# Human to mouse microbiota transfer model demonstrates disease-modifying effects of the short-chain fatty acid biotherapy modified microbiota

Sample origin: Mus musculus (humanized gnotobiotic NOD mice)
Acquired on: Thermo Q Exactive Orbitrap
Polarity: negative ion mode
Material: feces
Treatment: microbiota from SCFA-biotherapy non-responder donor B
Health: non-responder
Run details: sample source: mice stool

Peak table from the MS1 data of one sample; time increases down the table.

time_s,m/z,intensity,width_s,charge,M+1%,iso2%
270,589.3023,2.7e6,21,-,-,-
270,475.2562,2.3e6,22,-,-,-
270,459.7785,2.2e6,19,-,-,-
270,519.8247,1.4e6,6,-,-,-
271,373.2590,2.5e6,20,-,-,-
271,197.1183,2.0e6,16,-,-,-
272,447.3114,2.6e6,25,-,-,-
272,143.1075,2.4e6,24,-,-,-
272,233.1174,1.8e6,21,-,-,-
272,354.1338,1.5e6,10,-,-,-
273,387.2377,2.3e6,14,-,-,-
274,439.1838,1.9e6,7,-,-,-
274,327.2530,1.6e6,10,-,-,-
274,323.1629,1.1e6,6,-,-,-
276,314.2089,2.6e6,16,-,-,-
276,263.1406,1.9e6,13,-,-,-
276,220.6370,1.5e6,7,-,-,-
276,327.2488,1.1e6,5,-,-,-
276,203.1287,2.4e6,10,-,-,-
276,442.2807,2.4e6,16,-,-,-
276,115.0762,2.2e6,10,-,-,-
276,129.0555,1.9e6,10,-,-,-
276,264.1382,1.6e6,14,-,-,-
276,469.2648,1.5e6,11,-,-,-
276,294.6498,1.5e6,6,-,-,-
277,367.2120,2.6e6,18,-,-,-
277,410.2281,2.3e6,21,-,-,-
277,549.2877,2.0e6,8,-,-,-
277,533.3046,1.6e6,8,-,-,-
277,375.2740,1.6e6,12,-,-,-
277,365.1962,1.5e6,9,-,-,-
277,297.1465,1.5e6,12,-,-,-
277,235.1701,1.2e6,11,-,-,-
278,393.2903,2.3e6,8,-,-,-
278,942.5118,2.1e6,12,-,-,-
278,340.1873,1.8e6,13,-,-,-
278,498.2896,1.7e6,10,-,-,-
278,207.0858,1.2e6,8,-,-,-
278,219.0861,1.2e6,7,-,-,-
279,256.0649,2.8e6,5,-,-,-
279,285.1471,1.7e6,5,-,-,-
279,169.0869,1.4e6,17,-,-,-
279,253.1445,1.4e6,6,-,-,-
279,285.2068,1.3e6,5,-,-,-
279,237.1242,1.1e6,13,-,-,-
280,486.2235,2.6e6,9,-,-,-
280,300.1927,2.4e6,7,-,-,-
280,357.1907,2.3e6,4,-,-,-
280,450.2971,2.3e6,6,-,-,-
280,425.2182,2.2e6,5,-,-,-
280,431.2527,1.9e6,5,-,-,-
280,620.2996,1.9e6,11,-,-,-
280,245.6446,1.9e6,5,-,-,-
280,269.1758,1.8e6,11,-,-,-
280,213.1133,1.6e6,6,-,-,-
280,357.2123,1.5e6,6,-,-,-
280,236.6221,1.3e6,6,-,-,-
280,203.1007,1.1e6,9,-,-,-
281,341.1967,2.9e6,8,-,-,-
281,565.3231,2.8e6,5,-,-,-
281,385.2225,2.7e6,13,-,-,-
281,325.2019,2.4e6,16,-,-,-
281,233.1020,2.4e6,5,-,-,-
281,293.1328,2.4e6,6,-,-,-
281,183.1025,2.4e6,34,-,-,-
281,423.2041,2.0e6,9,-,-,-
281,232.6424,2.0e6,5,-,-,-
281,193.1156,2.0e6,5,-,-,-
281,154.0621,1.9e6,5,-,-,-
281,400.1806,1.9e6,4,-,-,-
281,323.6591,1.8e6,6,-,-,-
281,317.1965,1.8e6,4,-,-,-
281,120.0122,1.7e6,8,-,-,-
281,535.4736,1.7e6,4,-,-,-
281,271.1549,1.6e6,8,-,-,-
281,293.1502,1.6e6,6,-,-,-
281,275.1869,1.6e6,5,-,-,-
281,522.2444,1.6e6,10,-,-,-
281,201.1131,1.5e6,7,-,-,-
281,264.6230,1.5e6,4,-,-,-
281,331.1210,1.4e6,5,-,-,-
281,187.0968,1.3e6,6,-,-,-
281,241.1452,1.0e6,7,-,-,-
282,361.2232,2.8e6,5,-,-,-
282,483.2360,2.7e6,5,-,-,-
282,301.2016,2.6e6,8,-,-,-
282,150.0972,2.6e6,5,-,-,-
282,330.2032,2.5e6,11,-,-,-
282,260.6155,2.3e6,5,-,-,-
282,233.6045,2.2e6,5,-,-,-
282,554.2822,2.2e6,7,-,-,-
282,309.1456,2.1e6,5,-,-,-
282,357.1672,2.1e6,5,-,-,-
282,222.1183,2.0e6,9,-,-,-
282,582.2818,2.0e6,11,-,-,-
282,384.5960,1.8e6,5,-,-,-
282,601.2867,1.7e6,11,-,-,-
282,223.6151,1.7e6,5,-,-,-
282,417.2494,1.6e6,5,-,-,-
282,211.0975,1.5e6,6,-,-,-
